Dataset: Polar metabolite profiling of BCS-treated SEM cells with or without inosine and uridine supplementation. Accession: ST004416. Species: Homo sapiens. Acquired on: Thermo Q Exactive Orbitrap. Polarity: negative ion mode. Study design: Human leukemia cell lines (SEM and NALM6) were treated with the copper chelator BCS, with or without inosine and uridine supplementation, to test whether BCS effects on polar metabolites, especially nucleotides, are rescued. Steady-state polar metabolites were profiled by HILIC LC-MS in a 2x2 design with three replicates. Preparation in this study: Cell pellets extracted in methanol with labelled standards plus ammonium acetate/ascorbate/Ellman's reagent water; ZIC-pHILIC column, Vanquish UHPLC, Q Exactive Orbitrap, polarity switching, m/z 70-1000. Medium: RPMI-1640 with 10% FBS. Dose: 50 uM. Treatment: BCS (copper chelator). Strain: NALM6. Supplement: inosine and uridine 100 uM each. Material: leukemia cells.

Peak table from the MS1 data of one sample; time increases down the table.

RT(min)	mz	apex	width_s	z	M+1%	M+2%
11.95	339.057	1.2e6	16	-	-	-
11.95	421.043	7.6e5	18	-	-	-
11.95	154.048	3.2e5	22	-	-	-
11.95	420.046	2.4e5	8	-	-	-
11.95	257.031	2.1e5	8	-	-	-
11.95	198.284	1.5e5	14	-	-	-
11.97	197.913	1.7e6	9	-	-	-
11.97	198.064	8.2e5	16	-	-	-
11.97	460.900	5.8e5	34	-	-	-
11.97	267.072	3.4e5	16	-	-	-
11.97	154.007	3.0e5	25	-	-	-
11.97	96.004	2.6e5	18	-	-	-
11.97	425.038	2.3e5	8	-	-	-
11.97	110.001	2.3e5	19	-	-	-
11.97	201.982	1.8e5	24	-	-	-
11.99	127.005	1.2e6	54	-	-	-
11.99	259.046	7.4e5	18	-	-	-
11.99	422.087	3.8e5	7	-	-	-
11.99	378.048	2.0e5	22	-	-	-
11.99	213.988	1.6e5	11	-	-	-
11.99	287.041	1.4e5	19	-	-	-
11.99	156.005	1.3e5	25	-	-	-
11.99	164.019	1.2e5	8	-	-	-
11.99	131.000	9.3e4	16	-	-	-
12.01	461.057	8.5e5	15	-	-	-
12.01	504.876	2.2e5	8	-	-	-
12.01	247.046	2.1e5	33	-	-	-
12.01	317.936	2.1e5	9	-	-	-
12.01	126.987	1.7e5	27	-	-	-
12.01	171.140	1.3e5	12	-	-	-
12.03	502.877	2.5e5	7	-	-	-
12.03	233.030	1.9e5	14	-	-	-
12.05	198.027	1.7e5	8	-	-	-
12.05	123.010	1.7e5	61	-	-	-
12.05	251.041	1.6e5	14	-	-	-
12.05	523.074	1.3e5	9	-	-	-
12.05	155.019	1.3e5	57	-	-	-
12.05	107.996	8.1e4	8	-	-	-
12.07	236.998	1.8e5	15	-	-	-
12.09	96.960	1.6e6	7	-	-	-
12.09	151.995	1.5e6	8	-	-	-
12.09	197.910	6.3e5	11	-	-	-
12.09	383.046	4.1e5	24	-	-	-
12.09	307.031	2.5e5	11	-	-	-
12.09	303.036	2.4e5	14	-	-	-
12.09	154.982	1.3e5	15	-	-	-
12.09	402.011	1.1e5	7	-	-	-
12.09	363.055	8.5e4	9	-	-	-
12.11	335.062	1.6e5	15	-	-	-
12.11	326.187	1.3e5	11	-	-	-
12.11	188.983	1.2e5	49	-	-	-
12.11	156.031	8.8e4	9	-	-	-
12.11	166.045	8.6e4	15	-	-	-
12.13	449.057	2.1e5	34	-	-	-
12.13	527.957	1.3e5	26	-	-	-
12.13	201.041	1.3e5	15	-	-	-
12.13	88.040	9.7e4	102	-	-	-
12.13	198.021	8.2e4	13	-	-	-
12.15	163.075	8.8e4	14	-	-	-
12.15	359.025	7.8e4	8	-	-	-
12.15	235.046	7.4e4	31	-	-	-
12.15	193.036	6.5e4	11	-	-	-
12.15	130.052	6.4e4	9	-	-	-
12.17	215.978	3.2e5	33	-	-	-
12.17	341.073	2.9e5	17	-	-	-
12.17	305.051	1.1e5	8	-	-	-
12.17	170.996	1.0e5	18	-	-	-
12.17	312.172	1.0e5	18	-	-	-
12.17	125.037	9.6e4	11	-	-	-
12.19	219.176	1.5e5	4	-	-	-
12.19	286.919	1.1e5	24	-	-	-
12.19	197.956	7.4e4	7	-	-	-
12.19	144.032	6.4e4	77	-	-	-
12.19	171.031	6.2e4	7	-	-	-
12.21	261.025	5.3e5	21	-	-	-
12.21	214.986	4.4e5	35	-	-	-
12.21	385.062	1.9e5	36	-	-	-
12.21	189.041	1.1e5	17	-	-	-
12.21	161.047	1.0e5	8	-	-	-
12.21	168.031	9.8e4	20	-	-	-
12.21	258.985	9.6e4	8	-	-	-
12.21	533.078	7.8e4	37	-	-	-
12.21	288.917	6.4e4	14	-	-	-
12.21	95.014	5.0e4	14	-	-	-
12.23	128.037	1.8e6	24	-	-	-
12.23	516.965	1.6e5	30	-	-	-
12.23	474.897	1.2e5	11	-	-	-
12.23	431.047	1.1e5	28	-	-	-
12.23	452.076	8.5e4	26	-	-	-
12.23	297.083	8.1e4	12	-	-	-
12.23	171.989	6.6e4	28	-	-	-
12.23	398.956	4.8e4	8	-	-	-
12.25	108.005	3.9e5	6	-	-	-
12.25	158.995	1.7e5	12	-	-	-
12.25	315.995	1.3e5	25	-	-	-
12.25	98.956	7.9e4	36	-	-	-
12.25	263.475	6.8e4	20	-	-	-
12.27	87.009	7.0e5	64	-	-	-
12.27	131.084	1.0e5	21	-	-	-
12.27	198.065	6.0e4	8	-	-	-
12.27	368.999	6.0e4	14	-	-	-
12.27	119.036	5.6e4	9	-	-	-
12.29	216.015	1.5e6	30	1	7	-
12.29	172.026	5.2e5	28	-	-	-
12.29	539.069	2.7e5	22	-	-	-
12.29	512.955	2.1e5	27	1	28	-
12.29	78.959	1.5e5	9	-	-	-
12.29	437.057	9.1e4	15	-	-	-
12.29	214.000	5.6e4	9	-	-	-
12.29	371.025	4.7e4	31	-	-	-
12.31	96.960	1.3e6	9	-	-	-
12.31	323.062	1.4e5	18	-	-	-
12.31	426.022	8.3e4	20	-	-	-
12.31	82.961	5.8e4	13	-	-	-
12.31	278.999	5.6e4	52	-	-	-
12.31	284.041	5.1e4	21	-	-	-
12.31	230.962	4.4e4	7	-	-	-
12.31	389.073	4.2e4	8	-	-	-
12.33	197.980	2.8e5	9	-	-	-
12.33	134.995	1.4e5	30	-	-	-
12.33	353.017	4.3e4	11	-	-	-
12.33	469.083	4.2e4	9	-	-	-
12.33	80.012	3.9e4	6	-	-	-
12.35	467.048	2.0e5	34	-	-	-
12.35	112.005	1.0e5	88	-	-	-
12.35	428.932	9.0e4	40	-	-	-
12.35	190.037	7.6e4	26	-	-	-
12.35	164.036	7.1e4	23	-	-	-
12.37	495.079	1.2e5	25	-	-	-
12.37	584.092	8.3e4	42	-	-	-
12.37	497.078	7.6e4	33	-	-	-
12.37	175.034	7.2e4	5	-	-	-
12.37	577.904	5.9e4	17	-	-	-
12.39	271.473	1.1e6	19	2	25	-
12.39	99.009	6.2e5	8	-	-	-
12.39	428.057	5.5e5	34	1	28	-
12.39	523.987	2.3e5	19	-	-	-
12.39	579.028	1.4e5	12	-	-	-
12.39	381.031	1.3e5	14	-	-	-
12.39	387.057	1.1e5	27	-	-	-
12.39	309.046	1.1e5	30	-	-	-
12.39	379.052	5.1e4	23	-	-	-
12.39	267.036	4.9e4	8	-	-	-
12.39	510.078	4.5e4	12	-	-	-
12.40	426.057	9.4e5	37	-	-	-
12.40	78.959	2.2e5	20	-	-	-
12.40	353.036	1.5e5	18	-	-	-
12.40	240.052	8.3e4	32	-	-	-
12.40	523.074	8.2e4	29	-	-	-
12.40	335.007	4.4e4	7	-	-	-
12.40	111.030	3.7e4	12	-	-	-
12.42	442.017	4.6e5	20	1	14	-
12.42	463.986	1.8e5	15	-	-	-
12.42	141.021	1.7e5	67	-	-	-
12.42	272.471	1.5e5	18	-	-	-
12.42	538.086	9.9e4	30	-	-	-
12.42	541.085	9.3e4	39	-	-	-
12.42	175.018	8.3e4	24	-	-	-
12.42	317.051	7.1e4	17	-	-	-
12.42	505.064	7.0e4	20	-	-	-
12.42	578.902	5.7e4	14	-	-	-
12.42	467.066	4.9e4	24	-	-	-
12.42	351.057	4.8e4	23	-	-	-
12.42	264.952	4.7e4	8	-	-	-
12.44	361.041	1.5e6	15	-	-	-
12.44	408.047	8.3e5	25	-	-	-
12.44	155.000	3.4e5	118	-	-	-
12.44	451.073	3.3e5	41	-	-	-
12.44	515.088	2.3e5	24	1	23	-
12.44	479.068	2.2e5	41	-	-	-
12.44	565.934	1.7e5	24	1	36	-
12.44	297.883	1.4e5	51	-	-	-
12.44	532.967	1.3e5	12	2	45	-
12.44	531.027	1.2e5	14	-	-	-
12.44	557.081	8.2e4	39	-	-	-
12.44	242.013	7.7e4	39	-	-	-
12.44	158.926	7.4e4	23	-	-	-
12.44	268.046	7.3e4	34	-	-	-
12.44	174.938	6.8e4	38	-	-	-
12.44	365.994	4.7e4	27	-	-	-
12.44	245.039	4.2e4	13	-	-	-
12.46	96.960	1.3e6	15	-	-	-
12.46	375.105	3.5e5	12	1	17	-
12.46	321.046	3.0e5	20	-	-	-
12.46	477.069	1.7e5	20	-	-	-
12.46	397.043	1.3e5	29	-	-	-
12.46	392.036	1.1e5	49	-	-	-
12.46	175.033	8.0e4	8	-	-	-
12.46	341.015	7.9e4	21	-	-	-
12.46	146.995	7.4e4	19	-	-	-
12.46	509.059	6.6e4	26	-	-	-
12.46	74.994	6.5e4	17	-	-	-
12.46	513.016	5.8e4	20	-	-	-
12.46	395.046	5.6e4	17	-	-	-
12.46	166.045	5.2e4	33	-	-	-
12.46	476.073	4.8e4	11	-	-	-
12.48	407.083	6.2e4	17	-	-	-
12.48	272.992	5.6e4	17	-	-	-
12.48	198.059	5.2e4	13	-	-	-
12.48	663.913	5.1e4	21	-	-	-
